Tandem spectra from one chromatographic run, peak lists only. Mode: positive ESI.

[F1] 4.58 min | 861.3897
m/z        height
---------------------
861.389    100
861.380    85
120.080    45
159.092    43
136.074    32
204.062    26
124.079    25
244.128    23
219.117    23
856.876    21

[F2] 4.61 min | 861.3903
m/z        height
---------------------
861.389    100
159.092    61
136.077    55
120.081    25
177.056    23
373.186    22
854.386    20
130.061    20
856.869    20
857.372    19

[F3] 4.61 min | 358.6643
m/z        height
---------------------
124.076    100
206.118    48
235.144    36
164.069    26
337.134    25
305.105    24
125.083    21
96.082     20
273.117    20
260.110    18

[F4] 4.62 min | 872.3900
m/z        height
---------------------
872.395    100
136.074    62
843.885    57
159.092    55
163.038    42
868.114    41
120.081    39
187.111    39
865.376    37
137.079    36

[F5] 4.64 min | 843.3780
m/z        height
---------------------
843.378    100
159.093    43
120.081    26
136.076    24
821.931    20
137.079    20
223.093    19
271.189    19
300.140    19
841.726    19

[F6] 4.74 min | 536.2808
m/z        height
---------------------
180.100    100
147.115    82
206.100    80
129.102    74
517.366    73
120.081    72
251.121    66
104.051    57
130.086    52
244.134    45

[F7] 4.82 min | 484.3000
m/z        height
---------------------
484.299    100
110.070    42
180.104    38
343.167    24
156.075    21
151.110    21
440.302    19
466.294    18
166.088    18
345.146    18

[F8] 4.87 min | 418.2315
m/z        height
---------------------
220.133    100
293.148    93
180.102    65
206.116    64
232.132    50
416.298    36
146.096    36
294.153    33
147.115    32
218.108    32

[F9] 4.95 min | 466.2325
m/z        height
---------------------
344.172    100
345.175    24
285.160    23
343.164    17
156.076    9
271.142    6
466.233    6
286.162    6
110.072    4

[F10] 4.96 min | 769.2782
m/z        height
---------------------
462.200    100
464.215    88
463.203    51
136.075    50
465.217    41
120.082    38
295.109    34
303.158    32
179.116    29
525.230    28

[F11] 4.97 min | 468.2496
m/z        height
---------------------
344.173    100
285.160    24
345.176    21
343.165    18
468.250    10
286.163    5
271.143    5

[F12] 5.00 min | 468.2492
m/z        height
---------------------
344.173    100
285.160    25
345.175    20
343.164    19
468.249    7
286.162    6
271.144    5
156.075    4

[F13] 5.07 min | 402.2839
m/z        height
---------------------
402.286    100
195.172    48
180.103    36
144.102    30
121.062    29
139.075    27
281.133    23
177.166    22
167.070    21
136.074    21

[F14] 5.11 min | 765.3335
m/z        height
---------------------
519.197    100
765.333    26
520.199    26
501.186    10
643.271    7
642.264    6
641.256    6
521.202    5
640.248    5

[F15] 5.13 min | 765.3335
m/z        height
---------------------
519.198    100
520.200    28
765.333    25
521.201    7
641.255    7
501.188    5
640.250    5
642.263    5
763.320    5

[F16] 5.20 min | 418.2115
m/z        height
---------------------
294.135    100
295.139    34
249.138    10
235.122    9
120.080    9
293.147    4
296.136    4
136.075    4
166.086    4

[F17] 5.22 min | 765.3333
m/z        height
---------------------
519.197    100
765.331    36
520.198    27
343.166    24
591.312    13
465.222    11
589.302    10
521.201    9
763.310    8
643.277    8

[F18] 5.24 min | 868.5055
m/z        height
---------------------
868.506    100
440.177    2
303.168    1

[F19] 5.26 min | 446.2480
m/z        height
---------------------
430.331    100
428.317    32
431.334    27
446.247    14
128.071    13
398.341    11
429.318    9
399.348    6
255.209    5
444.299    5

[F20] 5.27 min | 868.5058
m/z        height
---------------------
868.506    100
440.179    1
303.170    1

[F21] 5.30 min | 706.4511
m/z        height
---------------------
706.451    100
343.168    2
704.446    1
275.096    1
301.142    1
204.083    1
404.188    1
195.117    1
120.081    1
129.096    1

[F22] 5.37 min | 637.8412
m/z        height
---------------------
229.153    100
226.119    39
343.162    34
120.079    30
180.102    28
186.090    25
355.165    23
452.221    20
228.126    20
240.133    20

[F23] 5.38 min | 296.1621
m/z        height
---------------------
124.076    100
285.160    68
110.060    68
211.122    64
164.071    55
136.075    53
225.138    41
125.083    39
271.142    31
283.144    29

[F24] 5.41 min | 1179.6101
m/z        height
---------------------
589.302    100
591.315    47
590.305    39
343.165    26
592.318    14
467.240    8
344.168    7
587.287    5

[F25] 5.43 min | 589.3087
m/z        height
---------------------
343.171    100
344.170    86
589.305    25
464.219    20
465.225    20
466.232    14
467.240    11
345.172    9
343.777    6

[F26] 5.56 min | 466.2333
m/z        height
---------------------
299.138    100
466.234    46
343.168    27
160.077    16
345.143    16
283.195    16
333.195    15
180.100    15
300.143    15
339.128    14

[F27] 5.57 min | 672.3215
m/z        height
---------------------
282.132    100
129.103    85
654.311    61
283.142    52
120.080    50
193.121    46
173.130    42
166.086    41
302.150    41
147.119    37

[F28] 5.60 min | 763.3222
m/z        height
---------------------
639.244    100
763.315    70
640.249    60
638.235    57
180.101    35
129.101    35
566.219    29
192.103    28
187.140    28
301.158    28

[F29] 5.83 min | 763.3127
m/z        height
---------------------
639.240    100
763.322    71
638.229    55
640.241    54
463.209    51
462.208    51
464.213    48
419.175    24
299.135    24
166.085    23

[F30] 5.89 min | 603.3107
m/z        height
---------------------
357.179    100
180.102    89
301.155    65
343.170    18
182.079    17
289.150    17
358.182    15
480.205    14
406.175    13
478.203    13

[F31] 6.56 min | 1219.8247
m/z        height
---------------------
389.270    100
353.248    77
371.259    38
813.553    24
390.272    20
354.251    19
335.237    14
814.555    11
372.262    10
271.169    6

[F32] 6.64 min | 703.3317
m/z        height
---------------------
578.248    100
455.179    91
454.171    70
453.165    68
579.250    41
576.233    40
703.332    39
701.315    26
456.183    21
577.233    18

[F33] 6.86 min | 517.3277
m/z        height
---------------------
517.328    100
337.235    31
121.060    24
162.109    23
95.085     22
144.101    20
148.092    15
137.130    15
227.118    15
161.131    15

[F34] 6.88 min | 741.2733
m/z        height
---------------------
741.272    100
299.137    38
355.254    24
385.319    23
287.137    23
297.126    22
343.160    20
269.121    18
279.117    17
461.339    16

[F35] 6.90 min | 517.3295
m/z        height
---------------------
517.330    100
144.104    38
337.245    38
119.052    29
253.215    28
117.069    26
162.119    26
192.094    26
166.087    24
515.292    23

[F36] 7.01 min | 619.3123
m/z        height
---------------------
180.101    100
540.005    72
289.154    42
558.016    30
477.988    28
148.076    28
475.992    21
287.138    17
393.969    17
305.184    17

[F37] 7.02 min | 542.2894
m/z        height
---------------------
162.112    100
163.115    14
483.217    13
339.174    5
381.182    5

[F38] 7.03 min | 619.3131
m/z        height
---------------------
540.004    100
180.102    86
289.155    61
477.991    34
148.075    33
393.970    31
413.978    24
455.989    23
331.952    23
558.019    23

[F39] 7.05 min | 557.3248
m/z        height
---------------------
557.320    100
130.051    36
504.312    18
555.315    18
149.132    18
130.084    16
144.100    16
157.049    15
505.314    15
122.028    14

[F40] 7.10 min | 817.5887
m/z        height
---------------------
355.267    100
373.276    85
356.267    52
374.278    25
337.253    8
357.270    6
245.154    6

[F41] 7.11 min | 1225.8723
m/z        height
---------------------
373.275    100
355.264    58
374.277    26
817.583    15
356.267    13
818.586    8
391.284    7
799.570    5

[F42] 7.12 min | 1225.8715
m/z        height
---------------------
373.274    100
355.264    62
374.277    25
817.582    16
356.266    16
818.585    10
391.284    8
799.572    6

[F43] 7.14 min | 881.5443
m/z        height
---------------------
355.263    100
373.273    77
356.265    35
374.276    20
357.276    15
337.250    7
391.281    5

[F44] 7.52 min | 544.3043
m/z        height
---------------------
162.112    100
485.229    11
163.116    10
383.198    5
341.188    5

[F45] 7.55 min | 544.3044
m/z        height
---------------------
162.112    100
163.114    10
485.231    8
383.193    7
103.037    6
238.157    4

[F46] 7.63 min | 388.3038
m/z        height
---------------------
388.303    100
147.115    28
144.103    27
355.263    24
207.136    23
145.101    21
107.086    21
133.099    20
189.164    20
195.142    19

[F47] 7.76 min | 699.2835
m/z        height
---------------------
699.283    100
562.259    22
563.260    21
564.268    9
137.026    7
503.246    4
565.262    3
447.242    2
563.331    2
291.200    2

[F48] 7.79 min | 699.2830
m/z        height
---------------------
699.284    100
563.261    28
562.255    23
564.263    9
137.026    6
565.265    6
503.238    5
562.364    3
355.266    3
322.286    3

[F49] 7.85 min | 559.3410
m/z        height
---------------------
559.336    100
385.347    50
337.246    43
120.080    39
227.143    28
502.326    28
159.120    28
166.085    26
109.098    25
130.084    25

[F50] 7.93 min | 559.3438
m/z        height
---------------------
559.339    100
337.237    42
235.201    40
163.151    31
217.189    30
119.089    23
161.134    20
130.086    20
107.082    20
253.215    20

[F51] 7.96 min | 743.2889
m/z        height
---------------------
457.158    100
299.139    70
458.164    30
743.294    29
241.131    16
281.128    15
459.174    13
300.141    11
525.258    9
239.122    8

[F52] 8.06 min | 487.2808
m/z        height
---------------------
162.111    100
428.207    17
163.113    15
326.174    10
131.082    6
243.143    5
315.231    5
215.150    5
487.286    5
213.168    5

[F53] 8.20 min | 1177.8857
m/z        height
---------------------
357.279    100
358.282    26
375.289    13

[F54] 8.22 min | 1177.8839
m/z        height
---------------------
357.279    100
358.282    26
375.288    11
339.267    4

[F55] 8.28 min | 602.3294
m/z        height
---------------------
299.255    100
188.093    37
518.280    32
300.263    27
211.093    18
140.069    18
500.282    16
519.286    16
335.123    12
301.265    12

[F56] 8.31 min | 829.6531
m/z        height
---------------------
357.279    100
401.340    87
383.331    50
299.255    42
402.345    30
358.282    23
384.332    21
437.195    16
149.129    15
365.315    15

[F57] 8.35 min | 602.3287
m/z        height
---------------------
299.257    100
188.091    47
300.259    26
518.286    21
220.034    17
500.279    16
152.070    14
294.079    10
519.288    9
208.141    9

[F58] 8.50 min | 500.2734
m/z        height
---------------------
195.001    100
155.009    14
196.008    12
346.267    12
363.337    12
364.294    11
306.282    11
137.055    10
331.257    10
131.050    10

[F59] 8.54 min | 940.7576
m/z        height
---------------------
187.108    100
129.104    24
499.287    17
209.094    15
201.121    12
316.149    12
479.169    11
300.151    11
357.228    11
785.429    9

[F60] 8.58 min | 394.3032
m/z        height
---------------------
156.076    100
110.071    68
197.080    19
263.968    12
134.096    11
171.118    11
193.152    11
394.307    11
128.059    11
271.002    11

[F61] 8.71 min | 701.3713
m/z        height
---------------------
701.373    100
539.312    39
124.079    17
563.882    16
399.651    16
299.139    15
158.094    15
148.016    14
195.952    14
571.180    14

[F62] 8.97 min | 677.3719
m/z        height
---------------------
677.370    100
515.325    17
254.139    14
675.383    12
158.111    11
437.416    11
270.993    11
481.187    11
415.356    11
516.327    11

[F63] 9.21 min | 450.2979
m/z        height
---------------------
278.285    100
313.269    100
366.266    78
435.275    62
213.018    46
128.029    43
231.033    39
279.293    38
227.063    35
282.274    33

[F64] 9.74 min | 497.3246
m/z        height
---------------------
497.327    100
184.073    40
104.107    25
199.153    24
479.314    20
165.089    19
121.106    19
291.215    19
155.014    19
278.291    19

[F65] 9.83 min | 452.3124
m/z        height
---------------------
280.298    100
281.303    24
298.309    21
95.087     19
135.113    18
124.024    15
277.127    14
312.988    14
246.127    14
133.101    14

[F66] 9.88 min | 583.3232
m/z        height
---------------------
155.010    100
302.147    71
299.134    37
301.138    33
341.305    29
342.303    23
156.011    17
303.151    16
269.144    16
297.116    14

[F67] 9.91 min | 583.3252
m/z        height
---------------------
302.144    100
301.140    79
155.010    46
341.303    21
303.142    21
98.985     9
299.143    8
179.048    6
307.220    6
342.310    6

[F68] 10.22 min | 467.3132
m/z        height
---------------------
467.312    100
98.985     20
362.239    17
465.291    16
464.306    13
320.221    12
155.012    10
285.132    10
204.183    10
91.037     10

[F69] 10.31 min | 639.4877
m/z        height
---------------------
339.220    100
357.231    95
375.244    32
165.090    30
321.211    26
340.223    21
639.483    21
358.237    19
376.250    13
343.217    12

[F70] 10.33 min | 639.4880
m/z        height
---------------------
357.231    100
339.220    93
165.092    37
358.234    25
321.210    22
639.491    22
340.223    21
375.243    20
322.220    14
355.216    9

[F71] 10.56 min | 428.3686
m/z        height
---------------------
165.091    100
166.096    15
137.095    15
371.186    7
369.299    6
191.108    6
327.180    5
177.089    5
149.129    5
181.037    5

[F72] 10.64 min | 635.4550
m/z        height
---------------------
355.214    100
337.206    56
373.225    46
356.219    36
321.240    25
635.454    24
374.230    16
338.208    14
371.183    10
335.127    8

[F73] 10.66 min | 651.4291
m/z        height
---------------------
371.188    100
353.174    49
321.239    45
372.192    34
354.182    28
651.431    23
373.191    23
350.266    20
351.170    16
355.220    16

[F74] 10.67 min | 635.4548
m/z        height
---------------------
321.239    100
355.216    61
337.203    54
373.225    52
356.224    29
635.450    26
338.202    17
374.227    16
335.124    15
322.244    14

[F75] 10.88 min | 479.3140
m/z        height
---------------------
479.314    100
165.091    31
395.259    31
217.015    17
302.330    16
239.179    15
461.301    15
223.118    14
240.016    14
442.318    14

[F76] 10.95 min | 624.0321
m/z        height
---------------------
622.030    100
540.007    19
558.015    8
393.977    7
165.091    5
477.990    5
624.035    5
475.986    4

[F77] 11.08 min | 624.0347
m/z        height
---------------------
622.029    100
540.004    16
477.990    8
413.974    5
558.019    5
475.997    4

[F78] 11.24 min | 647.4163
m/z        height
---------------------
471.376    100
472.383    33
647.408    27
337.261    18
420.134    16
295.222    16
308.276    15
121.071    15
370.224    15
445.715    15

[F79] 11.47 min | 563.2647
m/z        height
---------------------
563.265    100
504.251    8
505.258    4
124.008    3
446.248    3
327.223    2
503.246    2
561.411    2
112.028    2
138.056    2

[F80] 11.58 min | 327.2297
m/z        height
---------------------
327.232    100
157.100    24
161.138    22
124.088    21
159.115    21
133.100    19
119.083    19
325.231    17
145.104    15
173.131    15

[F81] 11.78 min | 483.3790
m/z        height
---------------------
483.380    100
481.363    30
453.369    14
461.331    14
321.282    11
240.071    10
479.232    9
194.126    9
319.194    9
152.072    9

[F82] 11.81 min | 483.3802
m/z        height
---------------------
483.380    100
481.366    40
140.069    13
252.094    11
104.109    10
123.132    10
197.189    10
451.350    10
252.817    10
285.212    10

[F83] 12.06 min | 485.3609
m/z        height
---------------------
485.360    100
165.093    5
462.056    3
268.893    3
252.928    3
221.016    3
301.180    3
411.157    3
261.214    3
166.080    2

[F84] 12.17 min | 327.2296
m/z        height
---------------------
327.232    100
266.248    20
109.102    19
205.101    13
190.099    12
156.089    11
279.119    10
97.065     10
286.279    10
191.068    9

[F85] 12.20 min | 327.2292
m/z        height
---------------------
327.227    100
233.082    13
224.877    13
195.031    12
131.000    11
269.098    11
181.905    10
143.014    10
147.117    10
158.112    10

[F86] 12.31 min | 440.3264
m/z        height
---------------------
440.325    100
158.032    33
305.278    29
327.230    12
306.284    12
438.503    12
172.986    12
131.950    11
354.301    11
155.016    10

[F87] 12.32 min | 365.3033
m/z        height
---------------------
365.303    100
327.231    13
199.142    9
140.072    9
327.781    9
247.119    8
137.834    8
135.117    8
174.019    8
320.128    8

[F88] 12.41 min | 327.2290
m/z        height
---------------------
327.226    100
325.214    13
179.175    13
198.141    12
124.110    11
109.095    10
111.114    9
289.278    9
144.014    9
200.026    9

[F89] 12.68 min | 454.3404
m/z        height
---------------------
454.341    100
305.281    25
172.047    21
413.265    14
190.059    12
105.073    12
180.169    12
248.105    11
366.200    11
142.874    11

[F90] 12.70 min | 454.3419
m/z        height
---------------------
454.341    100
172.050    32
305.280    24
310.990    14
352.105    14
178.160    11
135.120    11
160.986    11
452.117    11
104.999    10

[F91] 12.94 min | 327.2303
m/z        height
---------------------
327.230    100
210.878    17
234.045    12
205.164    12
309.214    11
215.893    11
222.864    11
116.971    10
191.030    10
230.906    10

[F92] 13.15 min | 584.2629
m/z        height
---------------------
299.139    100
286.131    22
300.142    18
301.153    6
287.134    5
227.118    5
584.262    5

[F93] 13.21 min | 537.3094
m/z        height
---------------------
537.310    100
105.070    9
270.237    7
535.319    7
534.432    6
251.180    6
115.076    6
401.390    6
153.019    6
231.171    6

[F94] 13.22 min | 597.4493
m/z        height
---------------------
597.448    100
316.202    72
317.205    30
595.434    28
259.129    23
319.219    19
150.105    15
166.097    15
318.216    14
264.239    13

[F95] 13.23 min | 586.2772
m/z        height
---------------------
299.139    100
301.154    73
286.132    22
288.147    21
300.142    19
302.156    11
287.135    6
289.149    4

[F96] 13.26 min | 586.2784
m/z        height
---------------------
299.139    100
301.155    59
300.142    20
286.131    19
288.147    18
302.157    13
287.135    5

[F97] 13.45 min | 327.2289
m/z        height
---------------------
327.231    100
256.264    40
325.215    23
240.871    17
115.965    17
223.116    16
231.186    14
157.146    13
208.147    13
284.321    13

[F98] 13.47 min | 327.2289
m/z        height
---------------------
327.230    100
166.093    11
285.306    10
230.870    9
325.325    9
148.900    8
155.089    8
217.882    8
233.897    8
325.208    8

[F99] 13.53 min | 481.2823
m/z        height
---------------------
481.288    100
149.021    8
153.019    7
168.092    7
226.002    7
394.052    6
183.011    6
237.053    6
402.713    6
315.200    6

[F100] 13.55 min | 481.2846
m/z        height
---------------------
481.282    100
315.190    13
395.079    12
199.100    12
355.226    12
113.131    12
202.053    11
95.089     11
264.174    11
166.098    11

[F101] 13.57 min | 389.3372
m/z        height
---------------------
149.023    100
389.339    24
167.034    15
161.144    13
176.171    10
387.279    10
371.349    10
103.055    10
172.053    10
279.228    9

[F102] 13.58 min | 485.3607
m/z        height
---------------------
485.361    100
287.206    9
315.218    9
203.023    7
483.376    6
187.118    6
232.058    6
367.166    6
165.093    6
185.009    5

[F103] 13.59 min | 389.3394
m/z        height
---------------------
149.023    100
389.341    18
156.074    15
258.158    12
128.962    11
163.074    11
219.020    11
105.076    10
191.816    10
247.194    10

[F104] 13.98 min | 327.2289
m/z        height
---------------------
327.228    100
118.971    13
210.880    13
117.961    13
98.960     12
233.895    12
267.168    12
238.879    11
215.884    10
325.174    10

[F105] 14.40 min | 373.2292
m/z        height
---------------------
373.229    100
327.228    87
228.108    79
371.167    76
274.054    71
201.023    69
215.177    68
371.293    68
371.218    67
244.135    66

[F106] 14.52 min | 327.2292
m/z        height
---------------------
327.228    100
325.216    29
230.874    19
215.890    17
261.893    16
243.887    15
220.868    10
192.871    10
184.985    9
218.990    8

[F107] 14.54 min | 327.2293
m/z        height
---------------------
327.230    100
233.896    24
118.970    16
243.883    15
325.217    15
235.891    14
261.897    12
115.965    12
202.866    11
192.872    11

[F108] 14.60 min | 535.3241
m/z        height
---------------------
535.325    100
336.807    35
318.789    30
280.271    25
381.799    25
408.802    21
363.793    18
181.062    15
262.252    14
364.795    13

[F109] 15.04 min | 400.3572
m/z        height
---------------------
400.355    100
172.132    20
398.324    16
185.009    14
119.089    11
270.202    11
285.268    11
129.989    10
358.972    10
135.005    9

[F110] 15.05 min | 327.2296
m/z        height
---------------------
327.227    100
215.891    23
243.884    20
222.863    16
233.898    15
230.863    15
238.883    14
116.973    14
325.219    12
217.887    12

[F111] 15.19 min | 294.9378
m/z        height
---------------------
115.964    100
117.961    69
119.956    22
213.941    19
229.953    16
231.957    16
158.963    12
133.973    12
247.967    12
116.964    11

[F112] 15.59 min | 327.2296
m/z        height
---------------------
327.226    100
233.900    53
220.874    32
325.213    26
243.886    26
117.958    26
192.873    25
230.868    23
210.883    23
217.884    21

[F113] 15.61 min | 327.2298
m/z        height
---------------------
327.229    100
215.889    19
261.893    18
245.878    18
243.883    17
230.871    16
325.217    15
115.965    15
217.888    15
233.898    14

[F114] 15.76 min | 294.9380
m/z        height
---------------------
115.964    100
117.960    71
229.962    16
119.956    11
158.962    9
247.980    8
102.131    8
145.104    7
206.191    7
156.994    7

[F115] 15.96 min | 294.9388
m/z        height
---------------------
117.958    100
115.964    67
119.954    31
116.973    18
133.979    13
229.955    13
185.976    11
231.959    10
211.950    9
136.963    9

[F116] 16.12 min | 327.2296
m/z        height
---------------------
327.231    100
325.214    28
158.964    21
186.226    13
238.879    13
287.139    12
166.160    12
233.903    12
191.038    11
194.871    10

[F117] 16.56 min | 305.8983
m/z        height
---------------------
190.871    100
208.882    65
226.893    40
172.863    35
173.870    25
253.880    24
220.893    22
217.866    20
219.872    19
236.877    19

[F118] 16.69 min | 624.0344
m/z        height
---------------------
622.029    100
540.005    13
477.990    6
558.015    5

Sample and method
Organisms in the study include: Homo sapiens, Rattus norvegicus
Instrument: maXis
Preparation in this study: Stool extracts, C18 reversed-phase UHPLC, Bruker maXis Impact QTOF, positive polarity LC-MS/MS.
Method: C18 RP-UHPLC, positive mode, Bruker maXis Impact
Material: stool
Project: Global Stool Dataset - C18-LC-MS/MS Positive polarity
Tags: Stool
